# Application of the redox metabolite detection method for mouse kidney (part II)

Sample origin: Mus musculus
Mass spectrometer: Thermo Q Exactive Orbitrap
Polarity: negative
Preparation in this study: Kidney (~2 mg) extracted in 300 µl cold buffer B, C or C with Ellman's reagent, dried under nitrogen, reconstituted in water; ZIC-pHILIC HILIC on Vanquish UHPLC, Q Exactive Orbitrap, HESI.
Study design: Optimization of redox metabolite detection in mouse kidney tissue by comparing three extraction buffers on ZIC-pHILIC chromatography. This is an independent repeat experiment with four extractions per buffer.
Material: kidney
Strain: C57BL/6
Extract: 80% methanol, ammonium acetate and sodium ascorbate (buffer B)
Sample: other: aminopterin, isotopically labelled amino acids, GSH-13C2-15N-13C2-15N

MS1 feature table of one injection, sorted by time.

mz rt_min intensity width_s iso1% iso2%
185.155 10.06 7.8e4 22 - -
279.036 10.06 7.0e4 12 - -
341.005 10.08 5.0e5 11 - -
99.009 10.10 6.6e5 20 - -
247.049 10.10 4.2e5 14 13 -
148.531 10.10 2.4e5 13 - -
117.024 10.10 2.3e5 11 - -
230.022 10.10 1.9e5 15 - -
401.007 10.10 1.7e5 12 22 -
105.936 10.10 1.7e5 47 - -
597.075 10.10 1.5e5 10 18 -
144.030 10.10 1.5e5 27 - -
236.078 10.10 1.4e5 15 - -
750.063 10.10 1.2e5 11 - -
218.103 10.10 1.0e5 11 - -
193.024 10.10 9.6e4 15 - -
117.026 10.10 9.5e4 9 - -
210.034 10.10 9.3e4 17 - -
270.146 10.10 8.4e4 15 - -
119.035 10.10 8.1e4 32 - -
400.972 10.10 7.9e4 7 - -
480.184 10.10 7.7e4 15 - -
622.109 10.10 7.7e4 7 - -
647.067 10.12 2.9e5 10 14 -
533.066 10.12 2.9e5 10 22 -
313.045 10.12 1.4e5 13 - -
317.028 10.12 1.4e5 9 - -
419.069 10.12 1.2e5 13 - -
490.097 10.12 7.6e4 10 - -
210.029 10.13 4.5e5 13 - -
401.058 10.13 4.3e5 16 - -
280.023 10.13 3.5e5 13 - -
268.086 10.13 3.4e5 14 - -
628.059 10.13 3.3e5 14 20 5
345.011 10.13 3.2e5 14 11 -
443.037 10.13 1.6e5 10 - -
313.004 10.13 1.6e5 25 - -
145.062 10.13 9.9e4 28 - -
320.110 10.13 9.0e4 14 - -
468.068 10.13 9.0e4 9 - -
429.059 10.13 8.5e4 9 - -
384.964 10.13 7.5e4 5 - -
110.025 10.13 7.1e4 28 - -
303.035 10.15 4.6e5 15 33 -
296.087 10.15 1.5e5 10 - -
466.132 10.15 7.0e4 11 - -
379.029 10.17 6.9e5 11 11 -
164.057 10.17 5.6e5 25 - -
383.047 10.17 5.3e5 14 17 -
111.009 10.17 4.7e5 32 - -
185.057 10.17 4.2e5 15 - -
268.916 10.17 3.4e5 13 - -
85.030 10.17 3.2e5 36 - -
136.991 10.17 3.1e5 15 - -
341.109 10.17 2.0e5 20 - -
298.024 10.17 1.0e5 14 - -
598.142 10.17 7.4e4 10 - -
338.989 10.19 4.0e5 10 - -
271.105 10.19 3.9e5 14 - -
444.103 10.19 1.4e5 9 19 -
174.052 10.20 1.2e5 13 - -
231.051 10.20 9.9e4 13 - -
373.066 10.20 8.7e4 9 - -
509.082 10.20 8.6e4 13 - -
163.062 10.20 8.5e4 34 - -
298.034 10.20 8.1e4 13 - -
650.041 10.20 7.2e4 13 - -
227.997 10.22 6.5e5 17 11 -
533.136 10.22 7.2e4 18 - -
90.971 10.24 5.0e5 77 - -
351.099 10.24 4.0e5 11 19 -
150.020 10.24 3.7e5 20 - -
280.104 10.24 3.4e5 13 9 -
258.038 10.24 3.2e5 13 - -
613.143 10.24 2.9e5 13 29 -
246.968 10.24 2.4e5 13 - -
390.982 10.24 2.0e5 20 18 -
294.994 10.24 1.8e5 19 - -
426.162 10.24 1.3e5 15 - -
324.946 10.24 1.2e5 15 - -
310.072 10.24 1.0e5 10 - -
116.035 10.24 9.6e4 28 - -
83.014 10.24 9.6e4 25 - -
372.972 10.24 9.4e4 17 - -
339.093 10.24 9.1e4 9 - -
190.973 10.24 8.7e4 11 - -
343.125 10.24 8.5e4 13 - -
243.028 10.26 3.4e5 13 10 -
145.014 10.28 5.0e5 17 - -
330.575 10.28 2.5e5 11 23 -
171.041 10.28 2.3e5 15 - -
122.968 10.28 1.7e5 17 - -
662.160 10.28 1.5e5 12 36 -
152.981 10.28 1.1e5 22 - -
189.052 10.28 8.2e4 13 - -
225.985 10.30 1.4e5 20 - -
275.032 10.30 1.2e5 10 - -
177.041 10.31 2.6e5 17 - -
160.025 10.31 1.9e5 13 - -
242.078 10.31 1.7e5 12 - -
